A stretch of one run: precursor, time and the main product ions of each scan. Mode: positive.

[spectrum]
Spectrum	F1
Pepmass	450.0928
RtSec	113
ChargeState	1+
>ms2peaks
165.101, 100;
192.110, 54;
174.965, 27;
281.990, 27;
73.065, 21;
239.174, 17;
378.275, 16;
56.048, 16;
126.094, 14;
156.083, 14;
216.993, 14;
309.052, 13;
320.231, 12;
166.100, 10

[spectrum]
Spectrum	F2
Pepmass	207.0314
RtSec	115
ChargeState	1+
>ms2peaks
207.030, 100;
190.998, 81;
191.998, 20;
73.044, 15;
134.011, 13;
164.979, 10;
193.073, 8;
193.001, 7;
124.971, 6;
57.067, 5;
59.047, 4;
149.127, 4;
146.828, 4;
124.081, 3

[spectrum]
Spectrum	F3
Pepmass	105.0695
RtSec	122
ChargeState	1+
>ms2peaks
77.032, 100;
79.048, 25;
78.038, 12;
103.047, 11;
51.017, 10;
55.013, 5;
81.061, 4;
91.051, 4;
70.936, 4;
67.047, 3

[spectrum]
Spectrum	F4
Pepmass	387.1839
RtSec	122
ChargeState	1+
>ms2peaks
105.063, 100;
387.185, 15;
106.065, 14;
119.040, 4;
371.206, 3;
370.092, 2;
372.089, 2;
202.127, 2;
285.149, 2;
97.056, 2;
147.058, 2

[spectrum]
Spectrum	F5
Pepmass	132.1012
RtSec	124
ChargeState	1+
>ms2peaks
58.061, 100;
59.069, 71;
73.024, 67;
60.077, 33;
77.034, 10;
116.067, 8;
65.036, 8;
90.896, 7;
74.058, 6;
105.063, 6;
117.063, 5;
104.042, 5;
91.051, 4;
104.957, 4

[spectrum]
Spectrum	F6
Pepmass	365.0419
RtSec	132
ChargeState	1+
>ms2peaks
81.031, 100;
175.086, 46;
340.028, 34;
365.040, 32;
176.087, 18;
338.032, 13;
148.072, 13;
149.073, 11;
212.949, 8;
251.091, 6;
347.151, 6;
304.154, 5;
339.030, 4;
123.083, 4

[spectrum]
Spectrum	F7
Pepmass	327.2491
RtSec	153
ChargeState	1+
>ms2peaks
214.186, 100;
313.751, 83;
210.133, 61

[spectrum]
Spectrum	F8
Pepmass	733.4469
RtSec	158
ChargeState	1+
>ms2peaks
733.449, 100;
592.536, 8;
563.502, 8;
715.432, 6;
593.537, 5;
524.477, 4;
523.457, 3;
617.383, 2;
121.100, 2;
109.100, 2;
454.289, 2;
499.452, 2;
177.119, 1;
595.536, 1

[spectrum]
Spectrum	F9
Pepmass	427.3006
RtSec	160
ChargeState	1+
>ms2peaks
427.306, 100;
413.324, 37;
284.261, 34;
415.032, 12;
281.146, 9;
411.299, 6;
267.267, 6;
412.307, 4;
199.066, 3;
410.167, 3

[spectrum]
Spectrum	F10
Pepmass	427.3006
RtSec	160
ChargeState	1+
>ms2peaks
427.300, 100;
111.044, 68;
129.058, 53;
196.165, 29;
85.104, 26;
87.049, 18;
326.967, 17;
377.306, 15;
367.190, 15;
341.008, 15;
109.099, 12;
69.032, 10;
318.174, 9;
396.327, 8

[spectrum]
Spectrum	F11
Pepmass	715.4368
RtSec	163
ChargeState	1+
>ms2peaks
715.440, 100;
575.501, 10;
563.505, 4;
58.920, 3;
581.375, 3;
700.510, 2;
481.382, 2;
667.469, 2;
576.509, 1;
177.074, 1;
577.497, 1;
133.084, 1;
83.054, 1

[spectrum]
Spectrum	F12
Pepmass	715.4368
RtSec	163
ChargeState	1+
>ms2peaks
715.439, 100;
575.497, 20;
563.498, 13;
504.303, 6;
564.508, 5;
576.510, 5;
95.082, 4;
466.298, 3;
211.132, 3;
242.275, 3;
577.505, 3;
699.367, 2;
684.397, 2;
563.539, 2

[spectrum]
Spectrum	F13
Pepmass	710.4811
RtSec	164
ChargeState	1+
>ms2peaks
710.484, 100;
661.430, 30;
663.398, 12;
643.418, 12;
662.431, 10;
644.419, 6;
491.319, 6;
697.065, 6;
690.780, 5;
447.305, 5;
625.425, 5;
133.085, 5;
387.251, 4;
693.408, 4

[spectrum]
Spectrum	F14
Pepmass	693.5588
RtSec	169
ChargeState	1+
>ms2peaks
693.566, 100;
242.290, 2;
552.519, 1;
549.372, 1;
59.048, 1;
314.272, 1;
421.290, 1;
333.150, 1;
610.341, 1

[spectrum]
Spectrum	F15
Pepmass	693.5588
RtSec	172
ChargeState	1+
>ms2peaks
693.563, 100;
125.095, 2;
341.263, 1;
530.413, 1;
567.181, 1;
130.156, 1;
347.197, 1;
75.883, 1;
119.916, 1;
207.086, 1;
689.073, 1

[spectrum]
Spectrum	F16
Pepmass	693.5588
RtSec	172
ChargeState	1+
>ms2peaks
693.564, 100;
235.143, 3;
581.350, 1;
523.496, 1;
552.511, 1;
350.239, 1;
433.051, 1;
120.090, 1;
117.086, 1;
639.345, 1;
515.351, 1;
646.437, 1;
577.127, 1

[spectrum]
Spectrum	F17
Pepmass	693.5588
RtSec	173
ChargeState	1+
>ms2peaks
693.565, 100;
531.432, 2;
540.419, 1;
461.302, 1;
582.379, 1;
664.430, 1;
530.406, 1;
690.203, 1;
130.157, 1;
582.860, 1;
531.402, 1;
583.135, 1;
552.497, 1

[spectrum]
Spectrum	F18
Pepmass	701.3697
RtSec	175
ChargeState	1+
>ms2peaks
701.369, 100;
563.496, 42;
564.495, 10;
407.277, 8;
609.341, 6;
133.086, 5;
299.168, 4;
313.188, 4;
683.492, 3;
560.341, 3;
684.524, 3;
689.996, 2;
563.834, 2;
238.158, 1

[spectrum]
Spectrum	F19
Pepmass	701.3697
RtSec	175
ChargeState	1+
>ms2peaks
563.502, 100;
701.368, 64;
564.502, 13;
89.058, 11;
317.085, 10;
533.259, 9;
57.069, 8;
407.276, 7;
97.064, 6;
393.250, 6;
99.079, 5;
531.250, 5;
216.030, 5;
427.189, 5

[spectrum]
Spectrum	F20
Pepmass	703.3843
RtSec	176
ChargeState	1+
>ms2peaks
703.387, 100;
563.500, 36;
564.504, 8;
565.518, 3;
57.067, 3;
409.278, 2;
410.288, 1;
282.273, 1;
675.457, 1;
621.384, 1;
564.564, 1;
701.875, 1;
563.967, 1;
409.310, 1

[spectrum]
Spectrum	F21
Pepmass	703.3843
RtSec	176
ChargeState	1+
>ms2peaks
703.385, 100;
563.502, 95;
564.503, 36;
317.078, 12;
565.508, 10;
565.068, 5;
282.272, 5;
409.284, 4;
85.103, 4;
686.497, 3;
252.234, 2;
249.999, 2

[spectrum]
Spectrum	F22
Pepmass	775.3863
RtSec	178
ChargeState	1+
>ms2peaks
775.392, 100;
564.506, 11;
565.510, 3;
605.252, 2;
391.107, 2;
563.515, 2;
454.239, 2;
212.061, 2;
57.067, 2;
212.079, 1;
114.094, 1;
411.103, 1;
533.843, 1;
771.329, 1

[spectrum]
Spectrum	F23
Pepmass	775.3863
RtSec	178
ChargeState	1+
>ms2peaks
775.390, 100;
564.507, 49;
565.509, 13;
563.497, 10;
114.092, 7;
391.102, 5;
392.095, 4;
70.070, 4;
212.064, 4;
109.100, 3;
61.009, 3;
164.101, 2;
407.277, 2;
138.130, 2

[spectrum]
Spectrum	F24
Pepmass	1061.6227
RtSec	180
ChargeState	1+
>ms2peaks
1061.624, 100;
498.156, 5;
426.181, 4;
572.233, 4;
990.537, 3;
1058.967, 3;
276.143, 1

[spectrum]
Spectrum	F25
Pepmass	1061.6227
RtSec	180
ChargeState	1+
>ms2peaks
1061.628, 100;
147.023, 13;
157.123, 7;
1059.341, 5;
812.377, 3;
379.264, 3;
458.390, 3;
1055.708, 3;
916.149, 3;
490.322, 2;
901.550, 1

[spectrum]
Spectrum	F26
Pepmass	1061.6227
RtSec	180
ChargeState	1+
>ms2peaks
1061.628, 100;
59.048, 37;
331.133, 16;
99.079, 16;
131.102, 11;
656.074, 9;
899.557, 9;
648.480, 8;
89.061, 7;
963.483, 7;
71.049, 5;
291.225, 5;
73.069, 5;
678.362, 5

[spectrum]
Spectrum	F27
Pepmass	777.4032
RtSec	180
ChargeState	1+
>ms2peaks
777.407, 100;
479.337, 5;
242.281, 4;
238.148, 4;
507.413, 2;
409.288, 1;
445.329, 1;
393.111, 1;
105.049, 1;
774.232, 1;
715.434, 1;
774.788, 1;
491.433, 1;
721.700, 1

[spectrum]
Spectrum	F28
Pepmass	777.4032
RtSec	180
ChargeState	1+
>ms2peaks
777.403, 100;
391.101, 7;
393.114, 5;
580.885, 4;
354.220, 4;
567.499, 3;
626.476, 3;
715.493, 3;
608.257, 3;
392.100, 2;
319.199, 2;
449.262, 2;
410.296, 2;
239.158, 2

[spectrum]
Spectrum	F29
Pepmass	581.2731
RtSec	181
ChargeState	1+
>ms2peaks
581.272, 100;
265.149, 43;
325.071, 31;
374.338, 26;
115.089, 26;
566.194, 19;
299.299, 15;
538.397, 15;
476.986, 15;
567.078, 15;
448.302, 13;
483.241, 13;
393.289, 12;
537.546, 10

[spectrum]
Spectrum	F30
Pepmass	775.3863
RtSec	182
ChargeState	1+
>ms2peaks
775.390, 100;
564.499, 6;
359.242, 4;
605.260, 3;
391.104, 3;
67.015, 3;
650.815, 2;
407.265, 2;
771.675, 2;
563.500, 2;
99.083, 1;
434.120, 1;
237.144, 1;
625.650, 1

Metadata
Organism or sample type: Antarctic bacteria
Mass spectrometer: Agilent QTOF
Preparation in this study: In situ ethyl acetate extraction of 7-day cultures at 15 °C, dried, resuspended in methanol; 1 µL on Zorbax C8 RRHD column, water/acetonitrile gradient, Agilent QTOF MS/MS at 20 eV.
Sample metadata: medium: ISP4; treatment: sodium nitroprusside (SNP)
Study: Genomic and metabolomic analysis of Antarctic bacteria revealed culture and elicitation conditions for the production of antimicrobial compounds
